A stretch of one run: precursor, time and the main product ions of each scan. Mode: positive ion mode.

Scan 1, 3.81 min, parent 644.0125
142.1517	5
256.2217	6
321.1113	7
372.0597	6
554.2478	100
555.2396	26
572.2312	24
572.2635	42
573.0933	6
573.2489	12
582.0242	6
601.9558	5
605.3547	5

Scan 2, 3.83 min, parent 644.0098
128.0659	5
142.1408	5
143.1571	5
199.1084	5
202.1042	5
215.1705	6
443.1078	5
514.2374	5
518.2316	5
536.2442	18
543.0388	6
552.2204	7
554.0966	9
554.2455	100
555.1350	5
555.2413	28
556.2313	14
572.1833	8
572.2477	38
573.2595	13
574.2070	6
601.9732	6

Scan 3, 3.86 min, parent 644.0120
142.1349	5
142.1611	10
232.9854	6
462.2663	8
493.3364	5
519.2037	5
547.2278	5
552.2345	5
554.1745	15
554.2407	97
555.2025	16
555.2483	26
556.2479	13
572.1771	15
572.2566	100
573.2531	23
574.2220	6
574.2602	10
644.0063	8

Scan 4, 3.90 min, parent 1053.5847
462.1762	4
462.2682	40
463.2746	11
464.2629	4
480.2706	4
481.2723	3
498.2870	6
502.2609	2
516.3053	4
518.2823	3
520.1965	2
520.2664	10
521.2717	3
536.2673	3
538.2811	100
539.2902	35
540.2343	3
540.2830	9
541.2906	3
560.2402	3
560.2764	3
1053.5936	6

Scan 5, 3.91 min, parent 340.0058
195.0683	37
200.0256	15
201.0270	6
202.0295	8
202.9920	6
220.0375	7
228.0203	11
229.0280	6
230.0368	67
231.0396	11
232.0330	12
246.0313	10
258.0292	100
259.0031	6
259.0317	8
260.0305	29
274.0260	59
275.0291	15
276.0218	14
278.0341	6
321.9767	7
340.0013	39

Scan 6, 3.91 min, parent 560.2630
99.1068	5
136.0415	6
142.1646	14
159.1138	14
208.0623	6
242.0036	9
311.1431	5
377.9429	5
378.7345	5
413.9708	7
420.3009	9
437.3331	5
438.2516	7
438.2903	6
524.2195	5
524.2514	6
525.2435	5
546.3351	5
557.2318	10
558.2420	7
560.2635	100

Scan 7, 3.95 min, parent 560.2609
99.1017	5
143.1369	6
143.1757	6
145.1008	6
206.0166	6
246.9836	9
268.1020	5
304.0924	5
363.1060	6
396.1364	6
400.1604	6
413.9932	7
469.9977	8
523.2455	6
524.2399	7
524.2639	11
540.2377	6
558.3603	5
560.2629	100

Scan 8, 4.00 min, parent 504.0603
108.0461	15
136.0382	28
137.0712	6
154.0527	5
165.0624	9
193.0644	9
211.0701	21
212.0757	7
244.0091	7
245.0251	13
246.0273	11
247.0192	7
247.9920	14
249.9929	6
275.9857	100
276.9979	11
277.9880	27
278.9551	6
287.9876	27
288.9940	5
289.9851	12
301.9978	5

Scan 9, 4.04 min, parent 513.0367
126.0218	100
147.1156	24
159.1180	25
161.1347	24
185.1343	19
199.1460	35
208.0617	37
211.1440	19
213.1692	20
217.1625	21
229.1591	21
243.1306	23
262.1147	19
319.2375	23
335.2347	46
337.2482	37
353.2151	27
353.2438	28
369.2404	18
460.2477	26
462.2554	38
478.2621	30

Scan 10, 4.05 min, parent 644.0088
147.1219	5
159.0892	6
164.0503	5
475.2332	5
480.2937	5
524.2072	5
550.2123	16
552.2230	16
553.2286	9
554.2432	39
555.2416	9
560.2838	6
570.2404	12
572.0450	6
572.0953	5
572.2538	100
573.2589	21
595.2334	5
644.0115	17

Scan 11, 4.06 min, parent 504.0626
108.0449	14
126.0254	5
126.0567	5
128.0212	6
136.0403	31
137.0390	5
137.0715	5
154.0460	5
211.0687	22
244.0065	6
245.0255	10
246.0134	5
247.0218	6
247.9950	11
275.9877	100
276.9773	6
277.9816	20
278.9930	9
287.9436	5
287.9863	23
289.9877	11
383.0307	5

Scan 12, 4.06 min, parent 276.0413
232.0205	3
233.0202	8
235.0180	3
260.9517	2
261.0189	100
262.0217	16
262.9531	2
263.0139	24
276.0391	6

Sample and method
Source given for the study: animalia
Instrument: maXis
Preparation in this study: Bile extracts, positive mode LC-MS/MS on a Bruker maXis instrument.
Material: bile
Method: positive mode LC-MS/MS, maXis
Project: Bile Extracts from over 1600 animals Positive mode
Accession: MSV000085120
